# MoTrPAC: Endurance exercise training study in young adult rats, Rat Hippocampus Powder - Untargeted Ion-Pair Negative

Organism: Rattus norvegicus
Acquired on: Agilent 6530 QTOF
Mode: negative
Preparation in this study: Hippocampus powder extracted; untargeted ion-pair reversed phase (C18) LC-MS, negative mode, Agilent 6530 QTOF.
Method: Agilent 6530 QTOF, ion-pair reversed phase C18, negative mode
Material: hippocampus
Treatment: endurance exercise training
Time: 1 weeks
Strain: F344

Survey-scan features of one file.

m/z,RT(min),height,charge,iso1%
557.321,15.32,2.4e5,1,28
639.324,15.32,1.9e4,1,39
812.253,15.32,1.5e4,1,28
1137.630,15.32,1.5e4,1,61
1049.679,15.32,1.2e4,1,64
1034.610,15.32,1.1e4,1,47
897.231,15.32,1.1e4,1,30
1031.637,15.32,7.4e3,-,-
480.309,15.32,5.6e3,-,-
943.585,15.34,1.3e4,1,50
990.586,15.34,1.3e4,1,59
987.611,15.34,1.1e4,1,48
982.208,15.34,7.2e3,1,27
899.558,15.35,1.5e4,1,56
902.534,15.35,1.4e4,1,40
946.559,15.35,1.4e4,-,-
321.211,15.35,7.6e3,1,17
1030.351,15.35,7.2e3,1,32
855.532,15.37,1.4e4,1,48
947.600,15.37,1.1e4,1,46
858.508,15.37,9.0e3,-,-
950.590,15.37,8.4e3,1,54
994.617,15.37,6.4e3,1,56
814.482,15.37,5.5e3,1,36
478.294,15.39,2.6e4,1,30
811.506,15.39,1.3e4,1,37
903.588,15.39,1.2e4,1,56
906.565,15.39,8.4e3,1,61
862.539,15.39,6.9e3,1,44
767.480,15.39,6.7e3,1,50
421.293,15.40,4.1e4,1,25
437.291,15.40,1.8e4,1,27
859.563,15.40,1.5e4,1,44
1079.667,15.40,5.4e3,1,34
583.337,15.42,9.2e4,1,28
580.363,15.42,7.5e4,1,32
815.538,15.42,1.3e4,1,48
668.316,15.42,1.2e4,1,33
753.292,15.42,8.0e3,1,27
662.366,15.42,7.5e3,1,34
665.342,15.42,7.0e3,1,37
771.512,15.44,1.3e4,1,42
59.015,15.44,1.1e4,-,-
838.270,15.44,8.0e3,1,33
848.582,15.45,7.9e3,1,54
727.485,15.45,7.7e3,1,39
327.233,15.47,4.0e4,1,25
412.211,15.47,1.2e4,1,26
409.237,15.47,7.4e3,1,31
599.321,15.50,3.1e4,1,33
640.348,15.50,9.4e3,1,40
684.298,15.50,5.5e3,1,26
447.308,15.54,2.5e4,1,27
436.284,15.55,1.5e4,-,-
824.582,15.55,1.2e4,1,51
798.563,15.55,8.1e3,1,50
303.233,15.57,5.3e5,1,23
629.455,15.57,1.2e5,1,43
388.211,15.57,7.6e4,1,22
607.473,15.57,6.9e4,1,48
473.282,15.57,6.1e4,1,30
385.236,15.57,4.4e4,1,24
714.432,15.57,1.4e4,1,39
470.214,15.57,1.3e4,1,29
711.458,15.57,1.2e4,1,41
467.239,15.57,1.1e4,1,29
955.676,15.57,1.0e4,1,82
737.487,15.57,7.8e3,1,51
524.299,15.59,1.7e4,1,26
717.231,15.64,8.0e3,1,35
601.418,15.64,6.0e3,1,31
462.299,15.65,7.9e4,1,26
547.277,15.65,2.0e4,1,25
632.254,15.65,9.9e3,1,27
544.299,15.65,7.0e3,1,28
605.455,15.65,5.8e3,1,31
279.233,15.67,8.5e3,1,25
802.210,15.67,6.5e3,1,34
582.378,15.79,7.8e3,-,-
1081.720,15.84,5.8e3,-,-
911.764,15.85,6.0e3,-,-
59.015,15.85,5.9e3,-,-
741.809,15.87,5.7e3,-,-
480.310,15.95,5.3e4,1,30
565.287,15.95,1.4e4,1,30
650.266,15.95,8.4e3,1,36
820.219,15.95,6.7e3,1,26
735.242,15.95,6.2e3,1,30
585.352,16.00,1.2e5,1,27
1108.716,16.00,7.9e3,1,49
1018.617,16.00,7.9e3,1,39
664.381,16.00,7.8e3,1,32
582.378,16.02,7.6e4,1,33
670.330,16.02,2.0e4,1,32
840.285,16.02,1.4e4,1,41
755.308,16.02,1.0e4,1,40
667.355,16.02,8.2e3,1,34
974.590,16.02,6.9e3,-,-
1095.217,16.02,6.9e3,1,37
778.596,16.04,2.1e4,1,49
925.262,16.04,1.2e4,1,32
1010.240,16.04,8.5e3,1,36
255.233,16.05,1.6e5,1,17
511.473,16.05,3.1e4,1,39
533.455,16.05,2.6e4,1,33
337.236,16.05,2.2e4,1,21
340.211,16.05,2.0e4,1,23
422.214,16.05,8.8e3,1,20
930.566,16.05,6.4e3,1,57
615.458,16.05,5.7e3,1,48
927.589,16.05,5.6e3,1,52
419.240,16.07,7.3e3,1,22
883.565,16.07,5.8e3,1,49
886.540,16.09,5.8e3,-,-
887.593,16.12,7.5e3,1,47
843.568,16.12,6.4e3,1,54
611.368,16.12,5.5e3,1,45
449.323,16.15,8.1e3,1,28
559.471,16.15,5.6e3,1,45
281.249,16.18,1.1e5,1,21
366.227,16.18,2.0e4,1,19
363.252,16.18,1.7e4,1,25
563.505,16.18,1.7e4,1,45
585.487,16.18,1.4e4,1,45
331.264,16.18,1.4e4,1,25
448.229,16.20,6.7e3,1,26
464.315,16.28,1.9e4,1,27
1081.719,16.38,6.0e3,1,13
826.787,16.40,6.1e3,1,10
470.261,16.45,7.5e3,1,37
996.742,16.48,6.7e3,1,9
1062.019,16.52,1.6e4,2,90
1073.010,16.53,6.4e3,2,132
978.594,16.55,2.3e4,1,60
915.598,16.55,1.4e4,1,67
547.397,16.93,1.8e4,1,33
283.265,17.02,3.0e5,1,20
567.537,17.02,5.6e4,1,42
589.519,17.02,4.9e4,1,39
671.521,17.02,1.2e4,1,37
365.268,17.03,4.8e4,1,23
368.243,17.03,4.2e4,1,23
450.246,17.03,1.5e4,1,23
447.271,17.03,1.3e4,1,33
674.496,17.03,8.1e3,1,37
951.897,17.05,2.5e4,1,81
916.473,17.10,2.1e4,2,100
309.281,17.13,6.3e3,1,26
1095.024,17.15,6.8e3,2,125
1074.019,17.17,2.0e4,2,120
1084.033,17.17,1.5e4,2,115
1063.027,17.18,5.0e4,2,100
1116.511,17.18,9.5e3,2,98
880.636,17.35,6.0e3,1,72
875.549,17.37,7.3e3,-,-
843.553,17.38,6.2e3,-,-
805.631,17.40,1.1e4,-,-
806.622,17.47,1.4e4,-,-
733.622,17.48,5.8e3,-,-
